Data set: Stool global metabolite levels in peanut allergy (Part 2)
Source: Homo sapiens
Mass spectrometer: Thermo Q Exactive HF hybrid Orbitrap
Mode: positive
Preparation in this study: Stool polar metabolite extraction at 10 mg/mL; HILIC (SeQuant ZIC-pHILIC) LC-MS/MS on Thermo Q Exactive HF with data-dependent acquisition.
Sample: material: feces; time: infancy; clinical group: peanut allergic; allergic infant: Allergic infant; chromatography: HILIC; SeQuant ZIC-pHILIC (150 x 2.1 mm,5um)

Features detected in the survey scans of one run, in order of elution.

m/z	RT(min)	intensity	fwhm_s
213.0989	18.34	1.4e5	14
319.1618	18.36	3.6e5	18
146.0816	18.36	1.8e5	49
90.0557	18.47	2.1e5	472
267.1655	18.47	1.6e5	32
146.9808	18.49	2.6e5	108
319.1613	18.51	2.6e5	11
360.1777	18.53	2.0e5	20
234.0776	18.55	2.3e5	26
360.1750	18.55	1.9e5	23
137.9843	18.57	2.4e5	82
319.1623	18.60	1.7e5	7
303.1553	18.62	6.5e5	16
168.9464	18.62	3.4e5	71
247.1846	18.71	1.8e5	24
186.9446	18.71	1.6e5	39
76.0765	18.73	3.1e5	31
122.0068	18.73	1.8e5	51
247.1853	18.78	1.9e5	10
120.9728	18.80	2.0e5	48
123.5946	18.80	1.9e5	20
95.0610	18.84	3.5e5	35
202.9223	18.86	1.4e5	12
97.9920	18.89	4.0e5	123
72.0816	18.95	3.6e5	67
289.1381	19.00	1.6e5	26
86.0971	19.02	9.2e5	45
289.1405	19.02	1.5e5	24
123.0557	19.09	3.3e5	19
234.0768	19.09	2.5e5	57
234.0777	19.11	2.7e5	53
99.0923	19.13	6.1e5	56
147.0802	19.16	2.9e5	14
228.1446	19.16	1.6e5	36
147.1459	19.18	2.5e5	5
228.1464	19.22	1.8e5	31
147.1449	19.24	3.5e5	5
129.1027	19.24	2.7e5	19
147.0819	19.24	2.2e5	5
213.0988	19.24	2.1e5	23
358.2015	19.26	3.3e5	13
293.2167	19.26	1.8e5	16
146.9811	19.26	1.5e5	9
293.2195	19.28	1.7e5	16
376.1729	19.32	2.1e5	24
213.0988	19.32	2.1e5	26
358.1991	19.34	4.3e5	24
147.0805	19.34	3.7e5	14
376.1696	19.34	2.5e5	24
137.1038	19.34	1.8e5	14
191.0771	19.37	9.7e5	28
131.0901	19.37	3.9e5	22
148.1103	19.37	3.5e5	23
319.1596	19.37	1.4e5	26
98.0607	19.39	4.6e5	24
161.1288	19.39	4.3e5	19
147.0817	19.39	2.5e5	6
133.1105	19.41	1.5e5	16
74.0608	19.45	1.6e5	147
319.1501	19.47	4.6e5	21
104.1076	19.62	4.7e5	8
146.0817	19.62	2.2e5	53
146.1373	19.62	1.6e5	10
128.0710	19.66	4.5e5	35
102.0919	19.68	5.8e5	31
133.0975	19.68	3.9e5	33
258.1570	19.68	2.2e5	33
258.1551	19.68	2.0e5	31
180.0870	19.86	3.9e5	172
182.1028	19.86	3.3e5	69
234.0773	19.88	1.7e5	12
104.0712	19.90	5.8e5	593
146.9808	19.95	2.7e5	75
74.0972	19.97	1.8e5	521
132.1024	20.04	2.5e5	27
122.0068	20.04	1.6e5	55
137.9843	20.08	2.4e5	33
236.1845	20.08	2.0e5	116
137.9842	20.25	2.2e5	18
176.1164	20.40	2.5e5	26
236.1837	20.40	1.9e5	49
184.1244	20.42	4.1e5	24
202.9218	20.45	1.5e5	47
213.0989	20.45	1.5e5	39
180.0448	20.53	2.6e5	62
137.9842	20.64	2.5e5	16
202.9218	20.75	1.7e5	21
120.9727	20.77	2.1e5	27
122.0068	20.83	1.7e5	23
122.0068	21.01	2.0e5	12
213.0988	21.01	1.5e5	41
145.0975	21.12	8.3e5	27
116.0711	21.23	1.7e5	61
132.1024	21.25	2.9e5	55
186.9445	21.28	2.1e5	102
202.9219	21.36	2.2e5	36
144.9824	21.54	8.9e5	606
146.0816	21.54	1.4e5	240
162.9295	21.82	1.4e5	292
138.0918	21.89	1.7e5	70
236.1846	21.89	1.5e5	11
74.0608	21.89	1.4e5	208
122.0068	21.91	2.3e5	241
147.5876	22.02	2.7e5	38
116.0711	22.20	1.6e5	249
161.0924	22.22	9.7e5	32
234.0778	22.22	1.6e5	31
120.9728	22.42	2.5e5	187
202.9220	22.88	2.4e5	254
186.9446	22.93	2.1e5	218
236.1840	23.02	2.9e5	104
137.9842	23.28	3.5e5	391
234.0776	23.30	1.6e5	23
234.0776	23.46	1.5e5	10
130.0979	23.54	3.5e5	48
234.0775	23.66	1.5e5	12
234.0776	23.77	1.4e5	12
132.1023	23.84	3.2e5	369
74.0608	24.07	1.4e5	279
159.1496	24.12	4.1e5	5
234.0775	24.12	1.9e5	33
164.0671	24.14	1.1e6	411
120.9728	24.45	2.4e5	74
97.9920	24.56	5.1e5	410
86.0972	24.56	4.3e5	394
143.0400	24.56	1.6e5	102
234.0776	24.76	1.6e5	17
103.1236	24.94	4.5e5	334
143.0400	24.94	1.7e5	94
251.1608	24.96	1.5e5	157
234.0777	25.00	1.7e5	21
234.9181	25.39	1.7e5	22
180.0880	26.22	1.1e6	57
163.0617	26.26	6.1e5	45
106.9721	26.31	7.3e5	25
105.0429	26.31	3.3e5	27
234.9182	26.33	4.0e5	23
236.1840	26.33	3.7e5	162
116.0823	26.33	3.7e5	35
234.0776	26.33	3.5e5	48
122.0068	26.37	1.7e5	126
236.1840	26.63	3.7e5	103
143.0400	26.71	1.6e5	30
202.9219	26.89	1.7e5	34
234.0775	26.89	1.6e5	22
213.0988	27.08	2.0e5	70
143.0400	27.13	1.9e5	44
184.9204	27.30	2.1e5	12
119.0401	27.30	1.7e5	56
86.9093	27.32	4.8e5	25
200.8943	27.39	1.6e5	10
122.9459	27.61	1.9e5	43
276.8314	27.72	4.4e5	18
216.8682	27.72	4.2e5	24
232.8421	27.72	4.0e5	16
238.8763	27.72	1.5e5	20
376.7861	27.72	1.5e5	19
238.8750	27.74	1.5e5	22
338.8312	27.76	4.5e5	18
338.8328	27.86	2.9e5	7
276.8321	27.88	2.3e5	7
153.9582	27.90	1.7e5	41
216.8682	28.04	1.4e5	11
213.0988	28.09	1.6e5	38
144.9277	28.28	1.1e6	32
184.9204	28.35	1.9e5	15
146.9807	28.66	1.7e5	59
103.1236	28.86	2.2e5	76
118.0867	28.88	2.9e5	86
120.9728	28.95	1.5e5	31
141.0513	29.19	1.4e5	82
122.0068	29.23	1.8e5	65
202.9220	29.25	2.0e5	58
234.0776	29.25	1.6e5	38
120.9727	29.34	1.8e5	34
